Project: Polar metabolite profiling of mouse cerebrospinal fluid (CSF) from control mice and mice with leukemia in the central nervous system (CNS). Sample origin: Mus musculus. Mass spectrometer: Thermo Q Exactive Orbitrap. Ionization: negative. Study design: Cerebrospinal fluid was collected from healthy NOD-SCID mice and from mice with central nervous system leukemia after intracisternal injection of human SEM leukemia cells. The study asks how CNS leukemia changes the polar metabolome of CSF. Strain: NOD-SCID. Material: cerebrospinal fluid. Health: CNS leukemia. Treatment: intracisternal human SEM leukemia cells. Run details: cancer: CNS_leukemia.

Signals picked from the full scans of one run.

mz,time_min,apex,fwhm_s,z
587.112,7.61,2.8e6,16,-
380.987,7.61,2.0e6,37,1
185.057,7.61,1.6e6,21,-
286.920,7.61,1.5e6,21,-
317.975,7.61,1.3e6,14,-
104.990,7.61,7.9e5,8,-
288.918,7.61,6.0e5,17,-
218.067,7.61,5.6e5,16,-
286.057,7.61,5.4e5,19,-
136.994,7.61,4.9e5,8,-
127.004,7.64,2.9e6,6,-
163.061,7.64,1.8e6,64,-
219.042,7.64,1.4e6,6,-
187.073,7.64,1.4e6,19,-
261.073,7.64,9.3e5,17,-
588.115,7.64,6.8e5,17,-
237.125,7.64,5.1e5,17,-
423.024,7.66,1.4e6,13,-
105.013,7.66,6.6e5,10,-
254.999,7.66,5.7e5,10,-
303.072,7.66,5.0e5,27,-
341.019,7.69,4.8e6,15,1
219.042,7.69,2.2e6,6,-
234.992,7.69,1.7e6,18,-
149.046,7.69,9.9e5,27,-
211.046,7.69,9.2e5,13,-
254.006,7.69,8.0e5,8,-
76.970,7.69,7.2e5,11,-
408.068,7.72,2.9e6,27,-
214.036,7.72,2.5e6,14,-
104.991,7.72,2.0e6,8,-
105.030,7.72,5.4e5,13,-
283.058,7.72,5.3e5,6,-
406.068,7.74,4.8e6,27,-
145.014,7.74,2.8e6,6,-
374.079,7.74,2.1e6,24,-
170.046,7.74,1.1e6,57,-
409.069,7.74,9.9e5,10,-
292.067,7.74,9.5e5,11,-
578.056,7.74,9.0e5,27,1
306.053,7.74,4.9e5,12,-
105.023,7.77,5.8e6,16,-
105.007,7.77,7.5e5,21,-
105.031,7.77,7.3e5,6,-
254.001,7.77,5.4e5,6,-
476.086,7.77,5.4e5,8,-
193.055,7.77,5.0e5,8,-
231.062,7.77,4.7e5,21,-
219.119,7.80,7.9e5,25,-
101.005,7.80,6.1e5,21,-
118.999,7.80,5.2e5,6,-
258.062,7.80,5.1e5,8,-
181.014,7.80,4.6e5,11,-
116.072,7.80,4.5e5,10,-
131.016,7.82,1.6e6,29,-
234.034,7.82,7.6e5,8,-
151.996,7.82,5.4e5,6,-
228.051,7.82,4.9e5,11,-
233.030,7.85,5.2e6,22,-
186.041,7.85,1.5e6,29,-
193.072,7.85,6.9e5,37,-
296.013,7.85,5.9e5,13,-
164.035,7.85,5.0e5,10,-
276.025,7.85,4.6e5,11,-
586.993,7.87,1.0e6,20,-
345.064,7.87,7.4e5,15,-
296.062,7.87,7.1e5,19,-
391.034,7.87,6.6e5,15,-
425.058,7.87,6.2e5,17,-
254.001,7.87,4.7e5,4,-
304.036,7.90,4.1e6,25,-
306.064,7.90,4.0e6,19,-
274.038,7.90,2.3e6,25,-
347.043,7.90,2.2e6,18,-
297.009,7.90,1.6e6,21,-
272.089,7.90,1.3e6,35,-
294.083,7.90,1.2e6,23,-
118.015,7.90,1.1e6,35,-
330.980,7.90,9.7e5,18,-
219.017,7.90,9.1e5,8,-
290.033,7.90,7.8e5,21,-
107.999,7.90,6.9e5,59,-
222.040,7.90,5.6e5,10,-
485.127,7.90,5.3e5,14,-
357.095,7.90,5.1e5,8,-
244.046,7.90,4.5e5,8,-
408.096,7.93,9.2e5,13,-
330.036,7.93,7.9e5,12,-
426.035,7.93,6.4e5,13,-
527.089,7.93,6.3e5,15,-
190.026,7.93,5.5e5,6,-
218.067,7.93,5.3e5,16,-
318.064,7.93,5.1e5,13,-
254.999,7.93,4.8e5,6,-
161.046,7.93,4.7e5,8,-
328.036,7.95,1.3e6,16,-
275.022,7.95,4.0e6,23,-
105.024,7.95,3.2e6,22,-
80.965,7.95,2.2e6,59,-
403.061,7.95,2.1e6,21,-
319.047,7.95,2.0e6,21,-
258.034,7.95,1.7e6,14,1
331.048,7.95,1.4e6,16,-
105.025,7.95,1.4e6,30,-
260.058,7.95,1.2e6,12,-
232.051,7.95,1.2e6,20,-
689.028,7.95,1.2e6,13,-
226.018,7.95,1.1e6,5,-
391.070,7.95,9.8e5,15,-
122.976,7.95,7.9e5,19,-
208.993,7.95,7.2e5,32,-
350.073,7.95,7.0e5,19,-
195.030,7.95,6.9e5,8,-
95.980,7.95,6.2e5,10,-
197.003,7.95,5.7e5,11,-
169.014,7.95,5.6e5,10,-
273.025,7.95,5.6e5,22,-
346.047,7.95,5.6e5,16,-
628.001,7.95,5.1e5,14,-
376.059,7.95,5.1e5,6,-
449.058,7.95,4.9e5,14,-
390.076,7.95,4.6e5,21,-
241.036,7.95,4.6e5,8,-
481.101,7.97,1.5e6,13,1
419.064,7.97,9.7e5,20,-
423.096,7.97,7.0e5,11,-
273.041,7.97,5.5e5,24,-
398.058,7.97,4.6e5,10,-
128.035,7.98,5.6e6,49,-
303.052,7.98,3.8e6,13,-
131.018,7.98,2.7e6,25,-
202.036,7.98,2.6e6,19,-
218.031,7.98,2.0e6,24,-
293.034,7.98,1.9e6,14,-
292.074,7.98,1.6e6,11,-
276.053,7.98,1.6e6,14,-
492.082,7.98,1.4e6,12,1
232.064,7.98,1.4e6,15,-
449.075,7.98,1.4e6,27,-
232.046,7.98,1.3e6,7,-
361.078,7.98,1.2e6,25,-
377.073,7.98,1.2e6,14,-
132.019,7.98,1.1e6,24,-
269.030,7.98,1.0e6,24,-
322.059,7.98,1.0e6,13,-
278.069,7.98,9.9e5,10,-
274.026,7.98,9.7e5,23,-
551.089,7.98,9.4e5,12,-
371.044,7.98,8.7e5,13,-
98.025,7.98,8.6e5,43,-
524.035,7.98,7.3e5,11,-
393.068,7.98,7.2e5,14,-
517.064,7.98,7.1e5,16,-
105.026,7.98,7.0e5,21,-
491.085,7.98,6.9e5,16,-
493.100,7.98,6.8e5,14,-
332.062,7.98,6.5e5,10,-
291.000,7.98,6.4e5,19,-
378.086,7.98,6.1e5,13,-
275.057,7.98,5.9e5,7,-
464.087,7.98,5.8e5,17,1
292.036,7.98,5.4e5,14,-
137.025,7.98,5.4e5,13,-
289.037,7.98,5.4e5,6,-
112.040,7.98,5.3e5,10,-
251.041,7.98,5.3e5,5,-
173.046,7.98,5.1e5,6,-
416.065,7.98,4.7e5,8,-
380.092,7.98,4.7e5,10,-
448.078,7.98,4.6e5,17,-
422.075,7.98,4.6e5,8,-
250.046,8.01,3.5e6,8,-
626.998,8.01,2.1e6,15,-
127.999,8.01,1.8e6,54,-
216.023,8.01,1.3e6,21,-
379.070,8.01,1.3e6,16,-
192.040,8.01,1.2e6,38,-
251.047,8.01,1.0e6,7,-
348.075,8.01,8.8e5,13,-
221.030,8.01,8.6e5,14,-
415.033,8.01,7.1e5,9,-
175.025,8.01,6.3e5,17,-
337.078,8.01,6.1e5,12,-
430.044,8.01,5.7e5,8,-
376.070,8.01,5.3e5,16,-
164.057,8.01,5.1e5,16,-
625.951,8.01,5.1e5,14,-
387.105,8.01,5.0e5,25,-
509.078,8.01,4.8e5,13,-
130.019,8.01,4.7e5,6,-
437.075,8.03,4.4e6,14,1
381.079,8.03,3.3e6,19,-
436.079,8.03,1.2e6,12,-
191.039,8.03,5.1e6,38,-
204.051,8.03,4.2e6,33,-
206.031,8.03,3.5e6,35,-
189.052,8.03,2.2e6,43,-
359.044,8.03,1.6e6,8,-
323.079,8.03,1.6e6,7,-
324.066,8.03,1.6e6,20,-
